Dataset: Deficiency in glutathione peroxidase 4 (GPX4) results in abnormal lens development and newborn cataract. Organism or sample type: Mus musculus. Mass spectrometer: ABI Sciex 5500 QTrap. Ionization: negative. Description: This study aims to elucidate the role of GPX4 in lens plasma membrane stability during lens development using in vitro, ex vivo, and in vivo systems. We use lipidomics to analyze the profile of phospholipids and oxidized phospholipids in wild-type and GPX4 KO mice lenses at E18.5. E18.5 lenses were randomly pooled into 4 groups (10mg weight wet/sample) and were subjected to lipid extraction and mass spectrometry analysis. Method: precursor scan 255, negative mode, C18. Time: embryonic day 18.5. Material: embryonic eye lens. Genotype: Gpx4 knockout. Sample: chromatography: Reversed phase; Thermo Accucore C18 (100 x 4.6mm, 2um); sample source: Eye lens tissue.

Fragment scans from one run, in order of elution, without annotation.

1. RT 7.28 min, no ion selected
435.00 10000, 483.18 9204, 409.20 4602, 605.75 4443, 469.88 4285,
301.86 4126, 803.60 3809, 779.75 3650, 319.40 2856, 379.09 2698,
500.75 2539, 445.75 2380, 532.00 2380, 540.00 2380, 373.12 2222,
400.00 1904, 750.00 1904, 322.93 1587, 346.75 1270, 327.71 952,
424.60 952, 490.50 952, 511.50 793, 496.00 635, 508.20 635,
735.50 635, 567.71 476

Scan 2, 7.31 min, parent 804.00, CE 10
803.93 10000, 744.41 5610, 281.22 4756, 683.93 4451, 579.99 4146,
763.88 3721, 583.91 3660, 446.93 3599, 477.96 3599, 490.02 3416,
783.90 3416, 679.96 3110, 452.00 3049, 599.95 2805, 643.91 2744,
559.90 2683, 677.90 2683, 255.22 2622, 703.92 2622, 506.19 2561,
519.91 2561, 619.97 2439, 663.86 2439, 304.15 2195, 358.10 2195,
378.91 2195, 724.05 2195, 804.25 2195, 423.91 2134, 511.88 2134,
426.25 2012, 658.01 2012, 390.08 1951, 539.00 1951, 501.90 1890,
539.90 1890

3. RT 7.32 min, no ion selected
322.20 10000, 399.83 4546, 484.20 3118, 462.60 2727, 475.57 2338,
662.00 2338, 339.38 1818, 363.14 1559, 496.50 1428, 532.29 1428,
378.43 1299, 548.82 1299, 358.33 1039, 511.50 1039, 605.33 909,
301.44 779, 405.60 779, 718.29 779, 790.00 519

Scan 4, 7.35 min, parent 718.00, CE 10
677.91 10000, 717.88 8770, 577.90 7808, 657.89 6714, 487.85 6577,
440.99 5889, 380.91 5615, 533.87 4932, 593.88 4521, 718.18 4521,
637.90 4385, 373.00 4246, 617.89 4246, 408.00 4109, 401.02 3972,
452.94 3699, 481.98 3425, 597.85 3425, 697.90 3425, 340.99 3289,
362.11 3289, 409.98 3152, 485.98 3152, 494.91 3152, 441.95 3013,
579.92 3013, 413.01 2876, 506.00 2876, 573.99 2876, 650.01 2876,
360.96 2739, 439.91 2739, 483.92 2739, 528.18 2739, 555.91 2739,
416.11 2603

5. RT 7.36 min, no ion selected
379.94 10000, 358.86 3784, 301.27 3647, 419.09 3513, 495.00 2028,
327.29 1621, 354.00 1621, 362.00 1621, 398.82 1351, 499.80 1351,
373.00 1216, 463.80 1081, 560.00 1081, 339.40 811, 408.71 811,
574.60 811, 469.36 676, 545.64 676, 392.29 405, 404.50 405,
435.29 405

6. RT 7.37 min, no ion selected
359.31 10000, 301.63 9546, 487.00 9546, 539.86 7729, 367.50 7271,
428.56 5454, 319.18 4546, 419.18 4546, 764.00 4092, 342.00 3635,
390.00 3635, 312.60 3181, 322.73 2727, 401.40 2727, 414.29 2727,
507.29 2727, 656.50 2727, 483.50 1818, 605.50 1818, 828.50 1818,
448.71 1364, 499.50 909, 511.50 909

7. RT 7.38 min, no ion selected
405.00 10000, 435.00 9585, 301.57 9165, 358.90 9165, 362.67 8335,
453.40 7915, 511.11 7915, 341.67 5835, 353.27 5000, 578.53 5000,
322.82 4167, 367.57 4167, 532.00 4167, 386.00 3333, 726.67 3333,
556.88 2500, 328.00 1666, 428.20 1666

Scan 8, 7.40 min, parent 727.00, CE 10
377.00 10000, 726.88 8306, 646.94 7500, 666.95 6519, 626.86 6069,
381.00 4731, 542.91 4644, 706.89 4465, 400.93 4106, 392.94 4019,
562.93 4019, 686.91 3840, 385.17 3481, 518.96 3394, 586.90 3394,
530.93 3215, 312.97 3125, 390.97 3125, 606.90 3035, 523.04 2947,
434.90 2769, 470.91 2769, 502.94 2769, 452.96 2678, 469.27 2678,
566.99 2678, 622.96 2678, 504.93 2411, 520.95 2411, 560.89 2411,
301.00 2322, 337.08 2322, 355.04 2322, 464.85 2233, 474.88 2233,
414.95 2142

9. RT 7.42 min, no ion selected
358.88 10000, 435.00 7061, 301.30 6079, 420.12 4314, 574.17 2157,
321.83 1960, 540.82 1960, 406.00 1569, 464.50 1569, 644.33 1569,
779.24 1372, 327.15 980, 334.64 980, 469.67 980, 351.20 784,
744.00 784, 613.71 588

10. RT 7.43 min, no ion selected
301.14 10000, 378.94 9302, 449.94 8374, 473.00 6279, 322.10 6045,
359.03 5347, 404.78 5347, 362.00 3721, 314.83 3489, 512.70 3489,
598.00 3489, 433.67 3257, 463.18 2325, 389.25 1860, 455.20 1860,
428.29 1395, 393.15 1163, 399.64 1163, 354.50 930, 410.00 930,
581.20 930, 701.29 698

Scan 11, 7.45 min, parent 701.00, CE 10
700.88 10000, 655.28 9365, 437.16 8184, 476.98 6729, 516.96 6729,
561.02 4819, 556.89 4727, 496.90 4363, 430.91 3909, 472.89 3635,
500.90 3455, 620.93 3455, 640.88 3455, 432.91 3364, 344.98 3274,
660.95 3181, 469.10 3000, 492.89 2910, 426.99 2727, 452.96 2727,
536.95 2637, 406.92 2546, 580.84 2363, 701.09 2363, 680.84 2273,
338.99 2181, 402.96 2181, 347.24 2000, 540.96 2000, 313.01 1909,
343.07 1909, 410.91 1909, 428.87 1909, 446.00 1909, 508.92 1909,
600.90 1818

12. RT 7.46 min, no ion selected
511.80 10000, 358.60 8125, 340.00 7915, 597.58 6875, 490.92 6040,
393.00 4792, 555.17 4583, 689.50 3750, 706.64 3542, 301.33 3333,
323.31 3333, 762.25 3125, 351.06 2500, 379.40 2500, 532.00 2500,
414.43 2084, 469.43 2084, 386.00 1666, 571.00 1666, 435.40 1459,
407.00 1250, 793.36 1042, 362.00 833, 373.50 833, 424.00 833,
575.00 833, 661.29 625
